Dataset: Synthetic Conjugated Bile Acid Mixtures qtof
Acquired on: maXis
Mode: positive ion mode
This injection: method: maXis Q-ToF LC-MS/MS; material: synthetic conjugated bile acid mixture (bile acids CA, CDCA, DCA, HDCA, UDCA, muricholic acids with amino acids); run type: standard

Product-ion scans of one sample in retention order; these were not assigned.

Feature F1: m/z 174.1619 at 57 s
peaks = [(84.083,6.3),(84.958,34.4),(86.097,24.7),(90.902,26.0),(92.899,10.8),(96.936,4.4),(99.003,6.6),(103.141,5.3),(104.008,8.0),(107.950,3.9),(129.103,100.0),(144.043,3.9),(145.064,5.2),(154.164,5.8)]

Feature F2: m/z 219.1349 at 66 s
peaks = [(84.080,100.0),(84.965,6.6),(95.050,6.7),(95.084,5.2),(113.964,5.2),(123.077,5.4),(128.071,29.4),(130.065,5.7),(136.923,5.4),(137.099,6.0),(155.080,10.0),(156.099,6.4),(168.927,5.4),(180.987,5.4)]

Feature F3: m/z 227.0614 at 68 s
peaks = [(81.041,6.2),(83.058,12.3),(93.044,14.1),(95.061,5.7),(109.062,11.4),(110.071,65.0),(118.037,6.7),(118.942,6.8),(136.051,100.0),(137.053,6.9),(138.104,6.4),(154.061,11.3),(182.055,5.3),(182.094,50.9)]

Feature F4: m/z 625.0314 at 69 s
peaks = [(393.974,2.6),(455.989,4.0),(475.994,3.0),(477.990,5.4),(540.006,13.1),(558.017,4.1),(622.029,100.0),(623.032,16.0)]

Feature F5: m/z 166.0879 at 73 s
peaks = [(77.036,3.6),(79.051,15.4),(84.958,33.5),(93.068,7.2),(102.969,3.9),(103.053,55.1),(104.059,10.1),(118.068,3.1),(118.940,3.2),(120.080,100.0),(121.085,11.5),(125.988,3.1),(138.061,3.1),(150.974,3.1)]

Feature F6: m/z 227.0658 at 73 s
peaks = [(83.057,20.9),(93.042,11.5),(95.057,12.5),(110.071,72.3),(121.078,7.1),(131.085,6.6),(136.050,100.0),(138.107,6.0),(145.930,7.3),(154.063,14.6),(163.967,6.5),(182.096,60.3),(183.030,5.7),(183.101,8.3)]

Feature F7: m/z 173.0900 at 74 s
peaks = [(84.044,8.7),(84.080,12.8),(84.957,54.7),(85.064,8.2),(88.950,8.7),(90.901,38.6),(92.897,13.8),(101.006,11.3),(121.994,10.2),(128.000,10.2),(129.102,100.0),(130.105,9.2),(131.975,7.9),(145.078,9.5)]

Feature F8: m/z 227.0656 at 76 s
peaks = [(83.056,15.4),(84.958,9.3),(93.042,6.3),(94.047,6.9),(109.064,7.1),(110.070,83.5),(111.070,12.1),(116.973,6.3),(117.068,7.7),(136.051,100.0),(137.055,13.1),(154.059,10.5),(182.091,15.1),(201.010,6.5)]

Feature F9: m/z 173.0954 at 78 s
peaks = [(84.957,27.6),(86.094,12.9),(90.903,32.1),(91.907,7.3),(95.058,6.2),(101.067,6.2),(102.074,7.6),(107.007,6.7),(113.959,6.2),(122.020,6.0),(129.103,100.0),(130.103,9.8),(141.960,9.6),(156.962,6.0)]

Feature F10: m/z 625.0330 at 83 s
peaks = [(393.973,3.1),(455.989,2.3),(475.995,3.2),(477.991,5.4),(540.007,14.1),(558.016,4.4),(622.028,100.0),(623.031,18.1)]

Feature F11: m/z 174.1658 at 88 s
peaks = [(84.080,8.5),(84.958,9.7),(85.961,4.5),(86.094,14.1),(90.901,21.1),(92.899,11.1),(96.043,5.6),(117.046,4.4),(128.957,5.8),(129.103,100.0),(131.932,7.0),(132.003,6.9),(138.961,5.9),(156.965,8.5)]

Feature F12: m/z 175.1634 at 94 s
peaks = [(84.076,19.7),(85.945,6.9),(86.094,39.6),(92.899,8.7),(97.008,5.8),(103.120,6.1),(106.991,11.9),(118.919,6.3),(128.050,10.6),(129.103,100.0),(130.105,7.6),(131.969,7.1),(133.924,10.6),(152.955,7.1)]

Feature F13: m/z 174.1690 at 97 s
peaks = [(84.079,4.9),(84.957,20.1),(86.094,17.8),(90.902,12.7),(92.897,4.7),(93.070,4.9),(97.990,4.1),(102.968,5.1),(129.102,100.0),(130.103,9.0),(158.977,5.2)]

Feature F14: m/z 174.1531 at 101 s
peaks = [(76.927,5.5),(84.042,5.5),(84.080,5.3),(84.959,10.8),(86.094,5.7),(90.903,32.2),(108.913,9.6),(113.086,5.1),(125.007,7.6),(129.103,100.0),(130.092,5.3),(131.928,10.6),(149.940,5.3),(156.971,6.0)]

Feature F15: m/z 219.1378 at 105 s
peaks = [(84.042,91.2),(84.079,100.0),(98.060,11.8),(100.074,10.5),(105.933,7.1),(112.114,16.4),(127.086,23.3),(128.070,56.1),(129.073,9.0),(130.049,7.8),(139.983,8.0),(156.101,10.1),(176.948,7.6),(188.974,7.1)]

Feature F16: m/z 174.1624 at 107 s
peaks = [(84.959,32.2),(86.057,6.8),(86.096,33.0),(87.098,5.7),(89.941,10.7),(90.903,27.7),(92.899,19.9),(97.989,5.7),(105.067,6.2),(119.900,6.1),(129.102,100.0),(130.109,7.8),(131.926,5.9),(153.958,7.6)]

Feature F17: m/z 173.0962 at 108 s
peaks = [(84.957,33.7),(88.951,5.3),(89.936,4.6),(90.902,17.8),(92.900,12.3),(93.007,5.8),(96.996,5.7),(98.096,5.3),(114.061,5.8),(129.103,100.0),(129.993,5.5),(130.107,4.8),(155.084,5.3),(156.954,5.8)]

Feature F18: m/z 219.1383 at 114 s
peaks = [(82.029,5.2),(84.042,46.5),(84.079,100.0),(110.060,5.4),(112.111,13.9),(120.032,3.8),(121.026,5.2),(124.991,3.9),(127.088,12.6),(128.071,32.3),(130.050,10.0),(156.102,15.6),(173.093,5.6),(181.053,3.2)]

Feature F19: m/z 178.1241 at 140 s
peaks = [(84.957,5.2),(91.053,100.0),(92.057,12.7),(93.904,6.3),(94.011,6.3),(97.990,8.8),(107.035,5.5),(107.057,5.9),(114.932,6.3),(115.963,6.3),(119.050,34.1),(122.020,4.6),(131.973,4.6),(144.946,6.3)]

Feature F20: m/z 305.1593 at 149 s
peaks = [(90.053,8.5),(97.076,7.4),(146.086,7.9),(158.948,7.9),(176.151,7.4),(201.087,13.8),(204.886,8.7),(206.080,8.7),(207.018,7.7),(208.055,7.9),(236.063,7.7),(236.297,7.7),(263.173,7.7),(305.159,100.0)]

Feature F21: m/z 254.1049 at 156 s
peaks = [(91.053,100.0),(95.048,31.8),(107.048,10.6),(118.064,8.5),(119.049,65.2),(120.052,12.2),(123.044,65.5),(136.076,51.3),(137.079,8.8),(147.043,18.8),(151.075,7.3),(164.109,8.9),(180.070,7.2),(208.099,57.5)]

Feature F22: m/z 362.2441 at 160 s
peaks = [(86.091,10.4),(101.022,9.3),(147.116,8.7),(158.117,97.0),(159.125,8.2),(167.107,9.6),(176.114,12.0),(183.096,11.7),(208.055,8.7),(209.130,9.3),(279.058,9.6),(355.966,11.2),(360.229,35.3),(362.243,100.0)]

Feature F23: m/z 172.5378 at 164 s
peaks = [(84.957,14.6),(85.083,5.5),(86.096,8.8),(90.902,14.7),(108.041,4.8),(112.076,4.9),(123.021,4.6),(128.019,5.7),(129.103,100.0),(129.971,4.1),(130.107,7.8),(131.011,4.4),(131.930,13.8),(150.016,7.1)]

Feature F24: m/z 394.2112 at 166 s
peaks = [(83.020,10.0),(120.084,30.5),(133.086,8.9),(164.923,9.5),(175.121,12.4),(183.005,8.9),(192.105,100.0),(193.109,13.4),(208.148,8.7),(240.974,8.7),(261.064,9.7),(329.013,16.1),(336.225,13.7),(394.214,39.2)]

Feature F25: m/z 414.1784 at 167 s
peaks = [(84.995,11.5),(103.005,10.7),(103.035,8.4),(190.079,11.1),(210.075,13.6),(226.043,44.9),(232.056,24.1),(236.085,18.7),(244.052,51.4),(245.061,10.8),(262.064,100.0),(263.065,14.5),(280.074,25.4),(313.110,9.9)]

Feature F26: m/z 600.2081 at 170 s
peaks = [(218.073,3.8),(226.040,18.2),(227.042,3.4),(232.055,7.7),(244.051,34.2),(262.064,100.0),(263.068,9.0),(280.073,22.3),(295.102,7.3),(313.111,23.5),(413.123,44.4),(414.134,14.7),(431.136,67.6),(432.139,19.4)]

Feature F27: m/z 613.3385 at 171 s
peaks = [(142.090,5.3),(164.922,11.3),(168.102,5.1),(232.037,5.7),(232.065,6.7),(302.317,6.0),(305.151,5.5),(312.076,9.3),(369.112,6.5),(372.174,6.5),(383.215,6.9),(435.107,9.8),(444.093,5.7),(613.340,100.0)]

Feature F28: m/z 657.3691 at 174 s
peaks = [(84.080,7.9),(118.973,8.5),(197.081,7.3),(298.062,14.0),(305.991,7.5),(318.988,10.4),(355.138,8.3),(374.027,7.9),(431.331,7.3),(461.019,7.5),(494.750,7.3),(522.311,7.9),(538.599,7.3),(657.367,100.0)]

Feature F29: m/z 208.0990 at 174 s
peaks = [(91.053,100.0),(92.057,5.0),(103.053,6.2),(107.047,12.2),(116.050,5.9),(118.063,7.2),(119.049,20.5),(120.080,23.1),(121.066,8.8),(134.059,13.3),(135.069,31.5),(136.076,17.6),(144.046,15.6),(162.057,26.0)]

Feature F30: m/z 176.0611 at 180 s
peaks = [(83.973,6.6),(84.077,7.3),(86.091,7.3),(92.057,7.1),(92.899,11.6),(103.051,8.0),(117.068,5.9),(128.950,5.7),(129.102,100.0),(133.926,10.0),(140.995,5.9),(145.020,5.9),(152.955,7.5),(154.021,9.3)]

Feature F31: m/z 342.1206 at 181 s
peaks = [(79.053,17.0),(106.064,20.6),(107.049,73.7),(111.044,28.3),(134.062,58.4),(135.044,90.0),(136.048,18.0),(139.040,78.3),(151.067,19.1),(152.071,90.0),(163.078,20.5),(180.103,43.0),(224.094,100.0),(252.125,17.0)]

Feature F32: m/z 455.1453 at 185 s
peaks = [(151.037,4.7),(160.035,5.4),(167.029,4.6),(188.031,23.0),(192.004,4.7),(193.025,4.6),(220.003,72.3),(234.073,55.0),(235.080,8.1),(238.014,5.7),(264.079,5.6),(266.045,100.0),(267.049,4.9),(268.045,5.6)]

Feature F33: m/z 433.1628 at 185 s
peaks = [(89.041,3.1),(116.069,3.8),(128.078,3.4),(155.975,3.0),(172.029,4.5),(203.771,3.7),(212.092,63.6),(213.093,3.4),(216.035,3.2),(244.064,100.0),(245.062,6.5),(246.065,12.4),(257.099,3.2),(264.086,3.3)]

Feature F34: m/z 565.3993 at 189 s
peaks = [(77.036,7.1),(123.046,7.9),(159.100,6.1),(175.124,15.8),(201.122,6.1),(225.174,6.3),(226.898,6.9),(227.146,7.5),(248.995,6.5),(301.027,8.1),(373.187,9.5),(427.863,6.7),(548.386,10.9),(565.398,100.0)]

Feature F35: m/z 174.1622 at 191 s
peaks = [(84.079,5.0),(84.959,6.0),(86.096,16.3),(90.901,13.4),(92.900,9.0),(116.968,6.7),(118.912,4.4),(129.102,100.0),(130.103,10.4),(131.933,10.6),(146.066,7.7),(153.020,6.9),(157.020,4.4),(172.088,6.1)]

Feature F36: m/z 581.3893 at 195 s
peaks = [(115.092,5.0),(116.069,7.4),(157.111,3.8),(175.120,4.3),(197.133,3.7),(241.079,4.0),(254.128,4.9),(274.879,3.8),(481.149,3.9),(493.269,4.5),(564.380,4.0),(572.296,4.8),(579.373,27.9),(581.390,100.0)]

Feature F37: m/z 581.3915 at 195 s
peaks = [(95.085,1.9),(136.128,2.0),(137.096,2.1),(157.115,2.0),(171.116,2.7),(175.121,7.1),(275.156,2.4),(295.033,2.1),(307.246,1.9),(510.330,3.0),(563.383,7.9),(564.387,4.4),(579.377,25.9),(581.390,100.0)]

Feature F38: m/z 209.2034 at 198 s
peaks = [(83.085,8.7),(84.957,43.2),(98.976,7.4),(102.969,7.7),(111.043,7.4),(112.990,7.4),(127.124,56.8),(128.123,15.9),(136.090,9.5),(142.985,9.0),(171.035,8.4),(193.078,9.7),(205.001,7.7),(209.203,100.0)]

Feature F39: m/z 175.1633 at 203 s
peaks = [(74.974,6.1),(84.041,5.9),(84.955,6.4),(86.097,21.0),(90.902,20.7),(91.053,9.9),(96.939,5.0),(102.967,4.7),(110.911,5.4),(121.121,6.4),(129.103,100.0),(130.888,6.8),(131.932,5.9),(133.930,4.7)]

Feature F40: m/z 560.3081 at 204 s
peaks = [(86.095,72.1),(158.142,69.8),(166.093,100.0),(290.949,69.8),(293.935,69.8),(303.201,67.4),(326.739,83.7),(336.244,74.4),(385.039,76.8),(410.143,81.4),(462.919,69.8),(462.959,81.4),(487.193,69.8),(519.388,72.1)]

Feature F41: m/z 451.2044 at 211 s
peaks = [(158.124,2.3),(174.052,14.5),(202.048,25.6),(248.088,100.0),(249.095,13.5),(250.099,3.2)]

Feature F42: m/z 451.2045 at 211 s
peaks = [(91.013,2.4),(158.120,4.3),(174.052,14.4),(175.061,4.3),(201.821,2.0),(202.046,45.7),(203.053,3.0),(220.056,3.5),(248.089,100.0),(249.092,14.5),(267.112,2.5),(337.259,2.7)]

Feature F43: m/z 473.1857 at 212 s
peaks = [(86.093,4.1),(154.132,5.1),(157.013,4.1),(158.120,6.9),(174.050,21.2),(195.108,5.8),(202.048,30.6),(223.075,4.5),(248.089,100.0),(249.088,15.6),(313.162,4.3),(356.076,4.3),(385.196,5.4),(455.107,4.6)]

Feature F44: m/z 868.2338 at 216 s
peaks = [(248.090,16.1),(249.089,2.2),(333.067,4.6),(355.047,100.0),(356.049,14.4),(357.046,6.0)]

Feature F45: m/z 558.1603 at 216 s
peaks = [(86.091,4.3),(175.118,9.2),(202.048,17.7),(234.110,4.1),(248.089,62.2),(309.262,4.9),(319.246,4.0),(333.071,10.2),(355.048,100.0),(356.049,22.0),(357.045,10.6),(441.682,5.0),(448.234,4.2),(467.174,4.3)]

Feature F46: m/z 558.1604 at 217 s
peaks = [(175.130,8.9),(202.048,16.7),(209.114,9.1),(215.115,9.6),(232.103,9.4),(248.094,37.0),(249.087,10.4),(255.040,9.4),(355.046,100.0),(356.040,20.8),(373.057,12.2),(467.179,9.1),(492.317,13.2),(545.372,15.7)]

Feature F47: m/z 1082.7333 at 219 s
peaks = [(537.391,27.0),(538.394,10.0),(546.355,100.0),(547.357,33.6),(548.361,6.5)]

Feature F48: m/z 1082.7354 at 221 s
peaks = [(537.390,40.2),(538.394,13.4),(539.395,3.3),(546.354,100.0),(547.357,32.0),(548.361,6.5)]

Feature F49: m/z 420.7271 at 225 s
peaks = [(81.069,3.9),(255.147,4.2),(262.168,4.1),(275.162,7.7),(284.169,22.7),(285.170,4.5),(293.173,31.5),(302.179,100.0),(302.679,32.1),(303.182,8.5),(304.174,4.8),(311.183,67.3),(311.683,19.3),(312.188,4.4)]

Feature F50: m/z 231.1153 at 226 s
peaks = [(115.053,10.1),(117.057,15.0),(130.065,37.8),(131.072,8.1),(132.081,100.0),(133.087,8.3),(142.066,13.9),(144.082,6.8),(157.077,8.6),(158.085,23.2),(159.093,58.9),(160.096,7.6),(167.062,16.8),(185.073,56.4)]

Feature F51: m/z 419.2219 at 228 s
peaks = [(130.062,14.7),(158.082,14.4),(186.080,15.6),(188.074,33.5),(189.073,22.8),(231.115,100.0),(232.120,24.9),(241.156,12.9),(272.158,48.8),(277.127,15.6),(281.169,43.4),(282.165,16.8),(290.168,13.2),(302.175,16.5)]

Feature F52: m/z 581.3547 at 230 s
peaks = [(103.056,1.3),(151.075,1.4),(186.135,1.4),(197.099,1.3),(249.044,1.5),(285.138,1.7),(457.268,1.7),(499.328,1.4),(527.315,3.8),(543.324,1.9),(545.329,4.6),(552.813,1.5),(560.327,1.5),(581.354,100.0)]

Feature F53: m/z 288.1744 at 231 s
peaks = [(81.068,14.5),(95.084,9.3),(107.084,12.7),(207.114,10.9),(216.118,15.0),(222.135,9.1),(223.123,8.1),(242.131,12.9),(247.162,17.4),(261.159,92.1),(270.164,95.4),(279.169,100.0),(280.171,10.2),(288.174,60.4)]

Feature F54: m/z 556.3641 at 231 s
peaks = [(170.094,23.5),(337.255,23.4),(420.333,16.3),(483.358,73.4),(484.359,27.7),(498.359,15.4),(501.369,27.7),(502.372,16.8),(506.336,16.1),(514.353,40.1),(524.350,32.6),(537.391,100.0),(538.396,33.9),(542.359,72.4)]

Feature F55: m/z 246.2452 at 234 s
peaks = [(83.057,8.6),(88.073,32.4),(97.987,7.5),(105.072,13.2),(106.085,12.5),(107.088,12.3),(171.120,12.9),(187.157,10.1),(188.031,9.0),(211.150,7.9),(225.170,11.4),(228.234,18.4),(239.179,10.7),(246.248,100.0)]

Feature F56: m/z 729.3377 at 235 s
peaks = [(86.096,2.0),(175.118,2.7),(228.102,3.2),(318.086,2.1),(337.256,2.3),(560.358,2.0),(640.281,2.2),(668.303,2.4),(684.326,3.9),(686.331,2.2),(707.348,2.7),(708.355,3.1),(711.326,4.7),(729.336,100.0)]

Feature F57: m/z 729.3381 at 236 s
peaks = [(317.080,1.5),(339.069,2.5),(456.343,1.5),(500.303,2.8),(653.298,1.3),(653.340,2.8),(654.894,1.8),(689.341,1.4),(707.351,2.1),(708.346,1.8),(709.345,1.6),(711.335,2.4),(712.341,1.6),(729.339,100.0)]

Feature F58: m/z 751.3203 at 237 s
peaks = [(123.041,4.1),(187.012,4.7),(394.237,5.1),(508.542,5.3),(522.279,18.5),(523.288,8.1),(582.369,4.4),(671.336,4.3),(695.331,5.7),(719.114,4.7),(729.347,4.6),(747.327,10.5),(748.466,5.3),(751.316,100.0)]

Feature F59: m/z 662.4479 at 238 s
peaks = [(101.073,5.3),(102.053,4.5),(107.967,5.0),(110.073,4.4),(204.143,4.5),(213.101,5.4),(244.097,4.6),(273.989,4.8),(366.884,5.0),(424.719,4.5),(513.585,4.6),(559.376,7.5),(642.390,6.7),(662.449,100.0)]

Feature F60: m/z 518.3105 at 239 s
peaks = [(130.050,14.4),(132.985,10.3),(147.075,23.1),(209.132,13.4),(319.239,10.1),(335.189,9.9),(335.233,16.5),(336.241,9.3),(431.275,34.6),(449.314,9.1),(482.297,9.1),(500.300,40.8),(501.305,11.3),(518.307,100.0)]

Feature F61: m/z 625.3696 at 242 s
peaks = [(274.935,2.3),(331.960,2.5),(353.961,2.1),(393.973,5.2),(413.982,3.4),(415.974,2.0),(455.991,4.4),(475.996,3.9),(477.991,8.7),(540.007,16.4),(541.009,4.7),(558.012,5.0),(622.028,100.0),(623.031,23.6)]

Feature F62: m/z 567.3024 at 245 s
peaks = [(115.087,6.6),(119.088,3.5),(158.095,3.3),(159.079,4.8),(175.120,4.4),(319.247,8.5),(337.254,23.0),(338.260,3.8),(470.281,5.2),(495.322,25.3),(496.329,12.1),(513.338,5.0),(565.396,100.0),(567.302,77.1)]

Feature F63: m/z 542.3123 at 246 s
peaks = [(133.062,15.7),(155.044,35.7),(337.255,33.2),(338.258,9.6),(413.269,29.0),(430.296,10.0),(446.259,11.6),(456.308,12.1),(464.269,9.4),(469.306,31.5),(470.310,10.6),(527.307,9.2),(528.294,100.0),(529.297,19.8)]

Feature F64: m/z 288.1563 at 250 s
peaks = [(84.042,29.3),(97.990,53.0),(107.085,15.8),(116.001,14.8),(124.007,20.3),(130.050,47.3),(142.018,35.2),(147.078,31.5),(160.030,22.0),(185.024,39.2),(203.035,100.0),(221.047,66.3),(248.150,22.3),(279.151,22.0)]

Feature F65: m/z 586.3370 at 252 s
peaks = [(152.080,23.4),(181.054,20.9),(198.084,46.2),(199.088,19.3),(335.216,18.8),(335.243,40.5),(353.253,37.2),(413.268,62.0),(429.234,18.8),(553.334,31.2),(570.352,42.1),(571.332,100.0),(572.350,52.4),(583.317,25.0)]

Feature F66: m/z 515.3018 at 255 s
peaks = [(106.050,13.2),(128.033,15.0),(319.244,21.0),(337.255,57.7),(338.258,18.0),(413.269,96.2),(414.272,17.7),(442.297,100.0),(443.301,33.4),(456.309,10.7),(460.307,25.4),(500.300,86.8),(501.303,12.4),(504.266,42.9)]

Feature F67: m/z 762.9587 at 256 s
peaks = [(337.257,20.1),(442.297,100.0),(443.301,19.6),(460.307,42.5),(461.311,8.6),(478.319,18.6),(479.322,7.8),(496.323,7.3),(497.330,6.4),(518.308,58.8),(519.312,14.8),(534.276,48.5),(535.279,12.8),(552.284,18.5)]

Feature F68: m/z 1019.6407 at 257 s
peaks = [(337.255,49.4),(442.297,100.0),(443.300,25.7),(460.307,84.6),(461.310,27.5),(470.293,98.3),(471.294,29.4),(478.317,51.8),(488.302,61.9),(489.306,18.1),(496.328,51.8),(497.332,16.1),(506.314,40.5),(524.323,41.4)]

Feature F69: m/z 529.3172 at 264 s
peaks = [(120.065,28.8),(142.048,13.3),(319.247,13.3),(337.255,53.7),(338.258,12.7),(413.269,68.5),(414.271,11.6),(456.312,100.0),(457.317,31.2),(470.326,56.0),(474.323,23.0),(504.265,62.5),(505.269,18.1),(514.315,45.0)]

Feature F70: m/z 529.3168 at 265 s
peaks = [(120.066,26.5),(142.049,23.1),(337.256,59.8),(338.258,15.5),(413.268,96.3),(414.271,20.6),(456.312,100.0),(457.316,38.6),(470.326,67.5),(474.323,21.4),(504.263,73.2),(505.269,17.1),(514.316,56.5),(515.318,16.8)]

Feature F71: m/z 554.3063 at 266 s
peaks = [(150.062,3.5),(166.054,4.8),(199.148,2.7),(211.152,3.1),(351.235,6.6),(486.249,4.1),(492.268,17.7),(493.275,6.2),(498.320,2.8),(504.263,2.9),(510.282,34.8),(511.283,12.9),(512.275,3.2),(554.308,100.0)]

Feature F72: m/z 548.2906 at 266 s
peaks = [(110.072,10.1),(156.075,15.1),(486.252,23.5),(492.319,8.8),(493.326,8.4),(504.264,100.0),(505.268,39.1),(506.271,12.8),(510.333,9.4),(522.266,10.3),(528.353,9.3),(546.310,10.3),(546.355,27.7),(548.290,16.4)]

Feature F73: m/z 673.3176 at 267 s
peaks = [(150.103,13.4),(177.996,13.7),(227.143,12.9),(231.172,12.6),(237.038,22.7),(283.044,49.0),(319.245,36.9),(337.256,49.0),(338.258,17.0),(456.261,12.4),(554.305,100.0),(555.314,50.2),(606.249,13.7),(619.287,18.6)]

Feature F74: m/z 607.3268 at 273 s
peaks = [(152.072,9.1),(198.079,49.0),(199.080,6.4),(319.243,13.3),(337.255,45.8),(338.259,11.4),(413.268,31.5),(431.279,7.1),(534.323,100.0),(535.324,36.5),(552.331,22.9),(553.337,7.3),(570.342,6.0),(592.322,20.2)]

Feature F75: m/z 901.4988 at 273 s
peaks = [(198.078,18.1),(337.255,18.3),(534.322,100.0),(535.328,30.4),(552.331,46.0),(553.339,11.6),(570.343,31.9),(571.341,10.8),(588.355,23.3),(610.333,89.8),(611.341,29.5),(626.301,31.2),(627.304,18.1),(644.314,14.3)]

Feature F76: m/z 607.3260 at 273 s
peaks = [(152.072,13.6),(181.051,13.4),(198.079,75.7),(209.135,10.4),(220.060,13.5),(319.244,23.0),(337.254,56.8),(338.257,21.4),(413.267,60.4),(414.272,15.0),(534.323,100.0),(535.326,40.3),(552.332,22.9),(592.325,26.2)]

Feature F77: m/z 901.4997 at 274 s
peaks = [(198.078,17.9),(337.257,15.7),(534.323,100.0),(535.327,39.0),(552.330,48.0),(553.335,20.8),(570.342,34.1),(571.347,13.5),(588.351,49.0),(589.354,11.3),(610.334,91.7),(611.339,41.2),(626.300,37.7),(644.309,11.0)]

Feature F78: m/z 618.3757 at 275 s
peaks = [(110.071,100.0),(156.078,67.9),(228.101,24.1),(337.253,35.3),(455.989,25.3),(475.997,24.2),(477.990,42.2),(492.321,38.0),(540.007,75.7),(558.018,34.8),(564.343,27.1),(582.354,40.1),(600.366,33.0),(618.369,39.6)]

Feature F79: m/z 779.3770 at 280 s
peaks = [(213.167,11.7),(227.148,15.6),(254.051,18.1),(255.174,10.0),(319.246,32.1),(337.255,100.0),(338.259,16.3),(343.099,31.2),(389.103,82.0),(390.105,12.3),(679.309,10.2),(725.345,59.2),(726.349,15.8),(743.362,15.6)]

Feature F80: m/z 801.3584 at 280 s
peaks = [(147.081,2.9),(243.105,3.7),(411.085,3.9),(431.263,2.5),(473.768,2.6),(482.284,2.7),(503.322,2.8),(524.300,5.3),(610.331,3.4),(630.668,2.8),(632.335,2.5),(743.235,2.6),(783.349,7.1),(801.360,100.0)]

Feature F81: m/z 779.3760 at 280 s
peaks = [(209.136,10.3),(227.148,10.8),(254.051,12.8),(297.057,10.4),(319.244,26.3),(320.248,10.0),(337.255,100.0),(338.258,21.1),(343.062,11.2),(343.098,38.2),(389.103,93.8),(390.104,23.6),(725.342,64.0),(726.347,20.5)]

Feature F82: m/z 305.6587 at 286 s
peaks = [(91.053,19.4),(93.069,23.0),(105.069,27.4),(107.048,39.5),(107.086,47.6),(136.076,100.0),(165.055,61.8),(182.082,92.2),(224.134,43.2),(256.052,64.0),(257.147,19.9),(260.147,40.8),(274.144,26.3),(297.154,33.0)]

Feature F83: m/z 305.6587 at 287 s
peaks = [(79.052,44.7),(81.068,57.9),(95.083,29.8),(105.069,34.2),(107.048,100.0),(107.085,72.6),(136.076,85.3),(165.056,87.4),(182.082,26.8),(251.142,41.9),(256.052,52.0),(257.147,27.2),(260.145,97.9),(266.153,31.9)]

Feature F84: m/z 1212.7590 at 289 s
peaks = [(582.356,3.1),(600.365,7.1),(601.366,2.4),(617.377,40.7),(618.375,100.0),(619.378,32.8),(620.382,7.7),(639.356,6.8),(640.357,30.2),(641.357,10.4),(642.361,2.8)]

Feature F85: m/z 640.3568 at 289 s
peaks = [(182.094,6.4),(228.100,2.3),(232.071,7.6),(250.082,27.2),(251.086,2.8),(413.268,7.2),(414.271,2.5),(431.274,2.9),(593.318,6.2),(594.323,1.7),(594.340,2.0),(622.342,3.9),(623.348,2.1),(640.355,100.0)]

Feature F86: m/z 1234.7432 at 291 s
peaks = [(564.341,2.3),(617.377,100.0),(618.378,46.9),(619.383,13.6),(639.359,62.8),(640.362,40.1),(641.359,8.7),(642.369,3.6),(660.378,2.9),(662.338,5.4),(663.348,2.1)]

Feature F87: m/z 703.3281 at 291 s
peaks = [(209.134,11.7),(227.146,19.3),(267.017,11.7),(267.047,10.4),(313.053,58.1),(314.057,10.1),(319.244,34.1),(320.247,14.7),(335.239,16.8),(337.255,100.0),(338.259,28.6),(456.260,10.3),(649.299,55.2),(650.300,23.0)]

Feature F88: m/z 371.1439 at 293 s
peaks = [(105.069,41.1),(126.093,34.0),(145.941,100.0),(163.953,80.6),(181.961,33.3),(217.926,71.5),(227.146,30.6),(235.939,51.0),(253.949,87.5),(263.970,45.0),(271.960,46.6),(299.990,53.4),(337.258,85.6),(353.135,63.9)]

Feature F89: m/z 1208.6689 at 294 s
peaks = [(452.319,42.7),(470.328,37.5),(471.331,13.5),(488.338,49.9),(489.342,16.8),(506.350,100.0),(507.353,30.2),(649.297,67.0),(650.301,17.3),(667.308,39.0),(668.307,18.2),(685.319,37.8),(703.328,57.9),(704.331,27.5)]

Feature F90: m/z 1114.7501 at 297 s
peaks = [(509.339,7.7),(555.381,59.6),(556.382,24.3),(557.384,3.9),(573.390,46.6),(574.393,15.7),(591.400,34.0),(592.403,13.2),(593.404,3.7),(609.410,100.0),(610.415,35.9),(611.418,8.0),(1077.634,12.0),(1078.632,9.6)]

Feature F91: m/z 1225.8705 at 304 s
peaks = [(355.266,42.6),(356.270,10.5),(373.276,100.0),(374.280,26.2),(375.282,3.6),(391.286,8.2),(392.292,2.6),(781.560,3.3),(799.571,9.9),(800.573,5.0),(817.580,32.8),(818.584,16.6),(819.589,4.5)]
